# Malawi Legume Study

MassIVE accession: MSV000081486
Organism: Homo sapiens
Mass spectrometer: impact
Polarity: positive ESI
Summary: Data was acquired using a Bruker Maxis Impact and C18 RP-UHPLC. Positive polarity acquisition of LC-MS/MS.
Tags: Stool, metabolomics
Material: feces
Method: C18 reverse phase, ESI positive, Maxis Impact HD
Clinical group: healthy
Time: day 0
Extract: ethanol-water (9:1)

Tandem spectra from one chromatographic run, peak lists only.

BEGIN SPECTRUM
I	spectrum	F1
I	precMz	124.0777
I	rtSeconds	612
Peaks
83.0601 (100); 115.9607 (24)
END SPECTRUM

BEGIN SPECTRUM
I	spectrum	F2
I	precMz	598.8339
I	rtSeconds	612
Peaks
90.9744 (13); 158.9643 (26)
184.8886 (5); 200.9547 (10)
226.9520 (100); 227.9583 (7)
256.9619 (4); 294.9449 (10)
323.1536 (4); 324.9554 (4)
362.9254 (35); 368.9588 (5)
430.9106 (9); 465.2270 (6)
END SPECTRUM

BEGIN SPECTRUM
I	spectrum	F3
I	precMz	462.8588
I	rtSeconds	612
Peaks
90.9765 (42); 91.9708 (5)
120.9881 (9); 157.0797 (4)
158.9640 (61); 226.9510 (100)
258.9807 (5); 263.9592 (7)
266.9535 (5); 326.9462 (5)
369.9645 (5); 402.0255 (4)
445.2657 (4); 461.2136 (7)
END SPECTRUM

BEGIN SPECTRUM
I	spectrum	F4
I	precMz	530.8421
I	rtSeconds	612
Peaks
87.9778 (4); 90.9757 (22)
158.9659 (31); 226.9086 (6)
226.9530 (100); 227.9572 (8)
228.9555 (5); 250.9425 (5)
294.9361 (6); 362.9318 (5)
392.8688 (4); 395.1134 (4)
397.0135 (5); 527.3904 (4)
END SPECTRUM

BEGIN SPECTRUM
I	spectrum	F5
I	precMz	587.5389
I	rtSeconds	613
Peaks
80.9476 (41); 90.9759 (33)
170.0302 (27); 182.9007 (26)
216.9232 (32); 226.9553 (100)
266.8749 (29); 284.9060 (43)
318.9318 (33); 420.8798 (45)
453.8695 (29); 453.9669 (29)
472.9533 (26); 584.4017 (54)
END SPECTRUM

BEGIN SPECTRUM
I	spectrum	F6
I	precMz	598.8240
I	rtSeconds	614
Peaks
90.9750 (42); 155.9649 (7)
158.9642 (48); 174.1276 (5)
175.0367 (11); 189.0464 (11)
226.9494 (100); 257.0859 (6)
294.9368 (18); 362.9279 (18)
363.9306 (10); 430.9083 (19)
431.8794 (7); 483.7021 (6)
END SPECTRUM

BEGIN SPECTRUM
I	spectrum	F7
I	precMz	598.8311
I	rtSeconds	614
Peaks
90.9754 (10); 158.9633 (38)
178.1395 (8); 226.9523 (100)
264.2728 (10); 294.9362 (10)
295.8884 (11); 337.0340 (10)
362.9221 (80); 430.9091 (18)
595.3356 (7); 595.3766 (8)
596.5959 (9); 597.2969 (7)
END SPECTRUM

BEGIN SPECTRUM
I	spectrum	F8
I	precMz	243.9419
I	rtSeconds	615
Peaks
106.9477 (9); 107.9667 (45)
158.9626 (7); 174.0584 (5)
204.9828 (4); 242.1137 (5)
242.2288 (6); 242.2838 (100)
END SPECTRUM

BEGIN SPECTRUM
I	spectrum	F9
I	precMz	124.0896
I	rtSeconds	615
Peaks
84.0469 (1); 124.0868 (100)
END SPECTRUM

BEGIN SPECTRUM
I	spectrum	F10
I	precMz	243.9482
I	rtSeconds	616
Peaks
90.9759 (4); 107.9547 (5)
107.9689 (10); 136.0872 (4)
158.9621 (6); 160.1015 (4)
162.1085 (4); 165.1082 (4)
175.9529 (4); 213.1240 (4)
229.1859 (5); 242.2511 (4)
242.2844 (100)
END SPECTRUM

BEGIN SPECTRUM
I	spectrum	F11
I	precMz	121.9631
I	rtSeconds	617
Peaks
80.0412 (7); 82.0650 (12)
121.9639 (100)
END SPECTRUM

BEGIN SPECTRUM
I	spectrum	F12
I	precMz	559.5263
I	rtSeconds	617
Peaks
90.9769 (23); 120.9848 (6)
158.9633 (10); 211.1001 (11)
216.9203 (15); 226.9540 (21)
354.9125 (6); 416.3285 (6)
420.8795 (10); 421.8900 (8)
510.8278 (6); 537.2875 (7)
542.5474 (6); 559.5181 (100)
END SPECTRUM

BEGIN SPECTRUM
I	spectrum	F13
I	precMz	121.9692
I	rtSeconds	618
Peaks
121.0899 (5); 121.9650 (100)
122.0898 (16)
END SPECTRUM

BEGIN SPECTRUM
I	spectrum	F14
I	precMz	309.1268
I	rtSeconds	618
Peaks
90.9578 (3); 90.9747 (17)
106.9516 (12); 107.9676 (5)
158.9635 (4); 160.0813 (6)
175.0359 (10); 241.7390 (3)
241.9675 (4); 242.0041 (4)
242.9150 (4); 291.2640 (4)
309.1306 (100)
END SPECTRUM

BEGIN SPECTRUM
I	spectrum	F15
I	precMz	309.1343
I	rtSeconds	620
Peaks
90.9717 (16); 107.9620 (7)
114.0713 (14); 172.9841 (8)
175.1113 (8); 175.9516 (7)
184.8852 (7); 240.9513 (7)
252.0231 (12); 253.1412 (9)
258.9782 (7); 294.1923 (10)
307.1697 (10); 309.1309 (100)
END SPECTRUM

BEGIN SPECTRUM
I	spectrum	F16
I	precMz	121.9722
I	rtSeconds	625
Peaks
82.0638 (100)
END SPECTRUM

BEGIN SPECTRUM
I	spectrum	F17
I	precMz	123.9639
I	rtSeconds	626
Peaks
83.0583 (40); 84.0555 (22)
97.0738 (9); 123.9639 (100)
END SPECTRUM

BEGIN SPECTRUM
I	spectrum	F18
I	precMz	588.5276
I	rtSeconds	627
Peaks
203.0325 (7); 216.9280 (15)
226.9461 (11); 318.9993 (10)
326.1772 (7); 352.8933 (17)
356.9836 (9); 377.2372 (8)
387.1890 (8); 420.8814 (14)
452.9720 (10); 481.1128 (8)
586.9626 (9); 588.5319 (100)
END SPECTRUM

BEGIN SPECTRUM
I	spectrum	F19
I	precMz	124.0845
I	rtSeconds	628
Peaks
74.8797 (1); 81.0574 (1)
121.9678 (1); 124.0870 (100)
END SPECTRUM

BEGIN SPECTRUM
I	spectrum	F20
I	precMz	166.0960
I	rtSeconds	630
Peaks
83.0649 (3); 99.0767 (5)
107.0612 (3); 124.0463 (5)
124.0860 (47); 125.0326 (4)
125.0805 (9); 141.1100 (5)
166.0971 (100)
END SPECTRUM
